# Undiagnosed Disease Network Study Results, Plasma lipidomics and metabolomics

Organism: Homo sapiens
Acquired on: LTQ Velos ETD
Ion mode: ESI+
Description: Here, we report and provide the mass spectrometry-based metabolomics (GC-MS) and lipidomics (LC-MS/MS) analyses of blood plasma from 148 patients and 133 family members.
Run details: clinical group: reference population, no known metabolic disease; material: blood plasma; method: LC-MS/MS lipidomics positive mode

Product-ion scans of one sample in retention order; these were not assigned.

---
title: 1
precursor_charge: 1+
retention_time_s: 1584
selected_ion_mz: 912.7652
mass: [184.0729,601.5188,911.1318]
abundance: [22,100,13]

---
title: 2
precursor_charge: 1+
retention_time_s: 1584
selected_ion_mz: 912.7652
mass: [599.6327,601.5843,603.6077,613.5370,615.5746,877.8060,894.1079,895.7657]
abundance: [4,100,10,5,3,8,3,83]

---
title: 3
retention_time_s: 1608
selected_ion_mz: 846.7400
mass: [546.5692,547.5880,548.5939,549.5713,550.5826,551.5662,573.6166,574.5758,575.5858,599.6427,600.6131,601.6147,602.6015,603.6427,811.8728,829.0059,829.8874]
abundance: [5,13,22,24,5,5,3,4,5,5,19,25,3,4,8,13,100]

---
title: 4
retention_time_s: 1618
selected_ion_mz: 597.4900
mass: [131.0788,133.1012,135.1030,145.1091,147.1070,149.1335,159.1211,161.1238,171.1211,173.2177,175.1529,185.1406,187.2253,189.1720,199.1477,201.1088,243.2165,245.2326,259.2377,261.2089,263.2095,277.3019,299.3065,315.2408,317.2531,319.2989,333.3437,335.2743,337.2669,339.2846,505.4409,523.4785,541.4643,561.4832,578.8170,579.5278]
abundance: [6,7,7,7,8,8,10,9,4,9,10,5,9,7,6,4,13,10,4,23,23,4,15,8,100,49,9,13,47,6,14,37,32,9,4,24]

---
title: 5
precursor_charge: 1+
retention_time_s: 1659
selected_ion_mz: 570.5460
mass: [121.1545,123.1551,135.1532,149.1267,225.2645,299.3036,328.4064]
abundance: [8,11,17,10,100,45,38]

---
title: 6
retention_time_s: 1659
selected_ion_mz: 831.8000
mass: [523.5911,524.5676,525.5366,570.7583,571.6808,572.5760,813.8951,814.9058]
abundance: [14,39,27,32,100,77,5,10]

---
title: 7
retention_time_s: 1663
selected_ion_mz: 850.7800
mass: [549.5908,550.5991,551.5594,552.5898,553.5845,575.6261,576.6185,577.6000,578.6063,579.6135,603.6060,604.6213,605.6120,815.7121,833.0132,833.8908]
abundance: [27,73,88,46,37,21,81,100,25,29,5,18,26,3,4,34]

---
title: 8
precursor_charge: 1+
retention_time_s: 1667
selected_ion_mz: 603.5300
mass: [135.1445,151.1999,161.2083,163.1864,173.2065,175.2025,177.2156,245.2740,247.3112,264.3112,265.2978,266.2764,301.3250,302.3248,319.3610,320.3392,321.3299,322.3303,337.3732,338.3333,339.3747,340.3630,510.5959,511.6559,528.5670,529.5792,546.6004,547.5952,584.6235,585.6412]
abundance: [13,6,4,10,4,6,7,11,21,19,100,27,3,4,44,52,28,9,7,7,27,15,9,5,29,23,30,13,9,5]

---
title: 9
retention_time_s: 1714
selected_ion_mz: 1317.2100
mass: [379.0358,545.5945,695.1970,765.6333,845.9911,871.9739,949.0356,955.2540,975.9570,1003.9404,1076.2301,1077.7181,1104.5518,1145.1238,1149.0109,1161.3054,1172.6439,1185.9968,1198.2311,1231.7036,1253.2252,1254.3779,1257.0201,1258.1178,1259.0920,1267.1544,1268.1865,1269.1318,1273.8372,1279.8934,1282.1431,1287.1692,1299.0188,1300.0663]
abundance: [2,7,9,4,7,4,3,9,4,7,6,5,3,5,9,9,7,17,5,7,15,11,11,21,8,6,9,24,6,7,18,5,100,44]

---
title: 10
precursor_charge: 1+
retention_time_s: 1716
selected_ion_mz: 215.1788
mass: [81.0968,95.0805,97.1008,105.0576,107.1087,119.0617,121.0715,123.1494,131.0370,133.0663,135.1110,145.1156,147.1183,159.1083,173.1428,187.1394]
abundance: [10,14,4,29,15,47,41,2,15,82,18,51,17,100,50,67]

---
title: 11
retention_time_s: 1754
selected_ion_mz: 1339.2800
mass: [567.3696,568.4901,680.8243,681.8536,728.2881,752.4544,935.5167,957.2534,1085.9133,1100.2986,1108.3247,1179.6320,1183.5841,1192.7854,1204.3523,1207.7548,1238.7118,1253.6624,1261.2764,1278.4841,1279.5591,1281.3521,1282.0078,1286.4167,1292.8995,1293.6207,1296.0359,1302.3015,1303.1897,1304.4076,1309.3101,1310.4222,1321.1561,1322.2101,1329.8893,1339.2610]
abundance: [1,1,2,2,1,1,1,1,1,1,1,1,1,1,1,1,1,1,1,3,2,2,1,1,1,1,1,1,1,1,2,1,5,2,1,100]

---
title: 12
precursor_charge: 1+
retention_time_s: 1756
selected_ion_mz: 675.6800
mass: [305.2493,306.2230,307.2184,369.3692,370.3513,371.3264,657.4899,658.6561]
abundance: [69,100,39,9,4,2,5,3]

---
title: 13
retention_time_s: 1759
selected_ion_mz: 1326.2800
mass: [444.1835,673.8439,674.6889,675.6589,705.2146,839.0153,879.8890,950.1386,971.9153,1081.6116,1121.1432,1130.3210,1224.3871,1267.0382,1267.8977,1269.0134,1270.1390,1278.1273,1279.1935,1291.2267,1296.2115,1308.3044,1308.9236,1320.2960]
abundance: [22,39,51,79,25,10,12,21,9,35,32,25,7,42,67,9,14,18,30,22,32,73,57,100]

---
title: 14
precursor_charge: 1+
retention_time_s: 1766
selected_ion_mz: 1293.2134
mass: [709.6164,747.4434,795.0274,804.7438,965.6946,969.6797,985.0386,1020.4044,1039.6326,1053.3258,1060.0859,1076.9991,1090.0144,1095.5504,1100.2491,1123.0674,1126.1025,1130.7103,1160.8854,1182.1816,1182.9990,1217.3564,1231.7112,1233.4326,1234.4810,1235.2781,1237.0314,1237.8345,1239.8589,1246.5521,1247.7954,1249.5612,1257.1495,1265.4917,1275.1213,1275.9291]
abundance: [8,8,13,9,9,11,13,9,17,13,27,12,12,8,14,14,10,12,28,11,12,10,12,61,12,14,19,14,21,8,13,11,13,13,100,13]

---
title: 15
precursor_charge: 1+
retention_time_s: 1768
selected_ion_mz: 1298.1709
mass: [275.1223,383.3066,491.6741,657.6823,673.7459,701.0037,750.8824,783.8706,795.4758,805.4319,898.1911,937.8898,963.7741,986.1848,995.5746,1011.9451,1036.2096,1051.3518,1085.7054,1095.4482,1113.9844,1170.4126,1197.4717,1210.2823,1213.4194,1235.6315,1238.2964,1249.3353,1262.4325,1264.9254,1269.0541,1279.2682,1280.3110,1281.1782,1282.2448,1298.1676]
abundance: [2,1,1,1,8,1,1,1,1,1,1,2,2,1,1,1,1,3,1,1,2,1,1,3,1,2,2,1,1,1,1,2,10,2,3,100]

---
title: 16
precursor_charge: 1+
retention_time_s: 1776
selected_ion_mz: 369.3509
mass: [95.0730,109.1127,121.1201,123.1419,135.1082,147.0980,149.1497,161.1314,163.1227,175.1465,177.1769,179.1983,189.1738,193.1761,201.1092,203.1969,205.1620,215.1636,217.1519,229.1732,233.2352,243.1975,245.3102,247.2431,257.2295,259.2372,271.2025,273.2480,285.3496,287.2807,299.2744,309.1406,313.2954,327.2084,351.2103,369.3540]
abundance: [8,7,6,7,30,28,23,37,11,29,5,10,30,5,9,36,15,22,12,22,38,61,10,15,38,36,8,25,10,36,8,6,14,6,8,100]

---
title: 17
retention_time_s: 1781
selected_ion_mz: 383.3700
mass: [109.1247,123.1259,135.0941,137.1367,147.1256,149.1786,161.1416,163.1600,165.1848,175.1562,179.1031,189.1903,201.1346,203.1714,215.2049,217.1571,219.2149,229.1830,233.2141,243.2255,247.2518,253.1516,257.2173,259.2291,261.2347,271.2399,273.2633,285.2492,287.2439,295.1895,299.3105,301.2749,313.3340,323.1891,327.1684,365.2532]
abundance: [16,17,58,16,50,46,72,29,20,54,17,64,16,72,45,31,22,39,29,100,69,16,75,19,22,26,53,32,41,17,41,65,22,37,42,86]

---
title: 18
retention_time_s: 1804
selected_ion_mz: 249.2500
mass: [118.1475,132.1511,203.1415,231.1554]
abundance: [30,100,3,12]

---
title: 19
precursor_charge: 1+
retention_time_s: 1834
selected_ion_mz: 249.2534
mass: [118.1293,132.1199,189.2368,207.1724,231.1706]
abundance: [31,100,3,2,12]

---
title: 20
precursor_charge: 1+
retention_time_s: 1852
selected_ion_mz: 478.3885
mass: [157.1864,251.1737,267.2391,277.2025,307.2534,361.4317,363.2553,365.0479,377.3177,383.2461,389.3513,390.2859,391.1984,393.2560,394.0938,397.1401,404.3993,405.2744,415.2727,416.4189,418.2319,419.1733,420.2426,421.2083,432.3711,433.4319,435.2118,436.1897,437.2553,442.0658,443.2176,459.6671,460.4440,461.3268,469.4142,478.3930]
abundance: [3,3,3,3,4,3,3,4,3,3,3,3,6,6,4,4,4,3,4,2,13,18,11,8,3,5,6,3,5,6,12,13,39,44,5,100]

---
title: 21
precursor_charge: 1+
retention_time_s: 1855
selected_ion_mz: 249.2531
mass: [118.1033,132.1010,189.1238,203.1966,207.1680,231.0900]
abundance: [28,100,2,3,2,10]

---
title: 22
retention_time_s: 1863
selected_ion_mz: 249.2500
mass: [118.0983,132.1364,203.2469,231.1803,249.2535]
abundance: [26,100,2,11,5]

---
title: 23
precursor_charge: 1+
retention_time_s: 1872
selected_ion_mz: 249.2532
mass: [118.1487,132.1002,189.1963,231.1418]
abundance: [30,100,2,11]

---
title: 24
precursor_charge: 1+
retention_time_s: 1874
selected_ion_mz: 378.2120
mass: [97.0765,99.0747,101.0869,111.0641,113.1299,115.1309,123.1361,139.0911,141.0494,155.1414,157.1245,175.1487,194.8705,196.2476,218.0672,224.1933,238.2892,248.0509,289.3112,290.2926,291.1969,293.0538,304.2831,315.0702,317.1574,318.1376,319.2039,320.2355,332.0655,334.2250,336.2565,342.2630,343.1958,359.2650,360.2711,361.2794]
abundance: [12,17,7,8,5,11,14,5,10,9,16,5,13,9,5,5,5,17,12,9,6,11,5,11,4,44,35,18,8,10,6,9,17,16,100,40]

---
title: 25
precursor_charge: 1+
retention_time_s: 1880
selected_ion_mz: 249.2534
mass: [132.1371,203.1096,207.2498,231.1662]
abundance: [100,2,2,10]

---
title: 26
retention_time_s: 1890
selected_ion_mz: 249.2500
mass: [118.0928,132.1147,189.1452,203.2097,207.1591,231.1668]
abundance: [28,100,2,2,2,11]

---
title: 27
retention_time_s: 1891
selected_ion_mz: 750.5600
mass: [129.9498,255.2323,283.2614,298.3134,396.9283,409.0934,413.0836,437.7405,440.0085,462.4317,482.7553,499.1287,565.8004,674.4979,705.7909,732.7540]
abundance: [42,64,91,44,55,44,60,44,50,50,53,50,51,63,55,100]

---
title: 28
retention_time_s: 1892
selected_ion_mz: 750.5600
mass: [283.2829,311.2733,369.2786,493.3428,507.5506,523.7863,562.2629,576.5272,614.0889,618.5958,620.2625,626.6668,646.4391,649.3218,650.4462,662.2308,665.2029,665.9866,676.5917,687.2519,688.1171,689.9682,690.6387,691.6219,692.4450,693.3433,704.6953,705.7404,707.0840,708.0473,714.3008,715.1548,720.2780,731.8911,732.6753,733.6108]
abundance: [10,7,7,14,7,10,12,7,6,10,13,8,7,8,7,11,29,8,11,12,10,42,44,11,44,14,8,8,7,7,13,18,12,32,100,44]

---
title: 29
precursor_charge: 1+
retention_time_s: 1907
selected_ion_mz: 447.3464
mass: [85.1100,86.0786,99.0972,100.1052,109.1190,137.1358,141.0958,142.1006,149.0022,150.0721,166.9469,169.1470,289.1259,290.1148,307.2077,308.1679,318.2358,371.2417,381.2015,388.1059,389.1866,390.0838,402.3475,403.3131,404.3455,407.1859,412.1026,413.2426,429.3814,430.3472,431.2278,432.1079,439.8046]
abundance: [32,8,25,7,2,2,86,46,6,2,2,4,67,100,16,29,6,3,2,7,4,4,3,6,3,3,5,6,5,24,23,2,5]

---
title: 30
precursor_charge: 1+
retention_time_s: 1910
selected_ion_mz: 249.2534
mass: [118.1425,132.1270,189.1692,231.1394]
abundance: [28,100,2,11]

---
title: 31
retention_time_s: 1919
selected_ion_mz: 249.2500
mass: [118.1102,132.1132,189.0995,231.1375]
abundance: [28,100,3,10]

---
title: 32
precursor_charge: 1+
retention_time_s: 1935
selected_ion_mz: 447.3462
mass: [83.1173,85.0935,86.1160,97.0404,99.0827,100.1026,109.1195,141.0889,142.1306,149.0813,157.1495,169.1439,287.2600,289.1227,290.1652,307.1680,308.1709,314.1951,318.2003,363.0970,371.1883,385.2575,388.1874,389.2322,390.1964,403.2617,404.2496,412.2610,413.3271,430.3590,431.2580,432.2432,439.6827]
abundance: [3,35,8,2,23,8,3,91,45,8,2,4,3,72,100,16,28,3,4,5,2,4,9,5,5,5,3,5,7,23,21,2,3]

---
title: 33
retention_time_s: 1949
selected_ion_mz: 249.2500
mass: [118.1089,132.1291,189.1573,231.2519]
abundance: [30,100,2,10]

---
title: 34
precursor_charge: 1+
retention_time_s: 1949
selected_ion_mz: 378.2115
mass: [93.0212,96.8562,99.0439,113.0598,121.1014,123.0801,146.1662,207.7719,273.0755,317.1471,327.2437,328.0289,359.2543,360.2046,360.2562,360.2892]
abundance: [51,45,88,64,57,83,48,68,57,64,54,55,81,90,86,100]

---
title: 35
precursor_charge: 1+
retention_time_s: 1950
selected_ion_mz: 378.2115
mass: [99.1345,101.0383,111.1451,113.0455,115.1347,123.0998,125.1284,141.1401,155.1385,157.0644,177.0541,195.1673,196.1513,203.1617,209.2606,248.2144,259.2356,265.9362,272.3256,290.2035,293.1259,306.2832,315.1415,318.1964,319.0916,320.2097,320.9109,332.2269,333.3728,334.2454,337.1687,342.3027,343.2353,350.4102,360.2458,361.2806]
abundance: [24,10,9,12,13,8,7,9,6,15,5,9,6,6,5,10,6,5,5,9,12,6,10,40,18,19,7,7,5,8,6,24,24,5,100,49]

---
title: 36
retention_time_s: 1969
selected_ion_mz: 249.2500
mass: [118.1330,132.0907,189.1637,203.1927,231.1126]
abundance: [31,100,3,3,12]

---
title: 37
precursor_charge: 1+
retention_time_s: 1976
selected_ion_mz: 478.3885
mass: [123.0507,157.1532,223.1426,265.1916,305.2582,319.3434,334.7920,348.2440,349.2254,357.2821,365.2747,376.9124,378.2964,379.2752,390.3186,391.2539,393.4500,404.3310,415.3249,418.2890,419.2360,420.2083,421.2645,433.3209,434.3036,435.2213,436.3208,437.2433,443.3275,451.3499,459.5518,460.4099,461.3340,462.2756,469.5244,478.3852]
abundance: [4,3,3,3,3,4,4,5,4,4,5,6,3,4,7,8,6,3,4,13,23,8,14,9,8,6,5,3,12,3,9,57,46,3,5,100]

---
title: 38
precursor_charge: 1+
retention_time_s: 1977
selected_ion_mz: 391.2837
mass: [99.1158,109.0606,113.0685,123.1165,125.1142,149.0412,150.0164,153.1258,167.0463,168.0586,195.2373,205.1635,261.0141,262.1186,279.1089,280.1662,304.2913,306.8954,318.3965,329.3755,330.2522,332.2175,333.1224,334.1041,335.1127,346.2282,348.1731,349.1718,350.1652,351.2535,357.2616,364.3275,373.2762,374.2408,375.2328,383.3758]
abundance: [5,4,36,3,2,100,38,4,17,9,5,2,11,13,47,90,2,5,2,2,4,17,8,9,4,3,3,3,2,5,9,5,8,47,35,3]

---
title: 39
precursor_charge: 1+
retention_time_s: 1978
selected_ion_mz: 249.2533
mass: [118.1131,132.1118,203.1786,231.2034]
abundance: [32,100,2,11]

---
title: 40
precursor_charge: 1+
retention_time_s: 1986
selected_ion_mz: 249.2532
mass: [118.1049,132.1463,189.0719,203.2245,207.1407,231.1819]
abundance: [29,100,2,2,2,11]
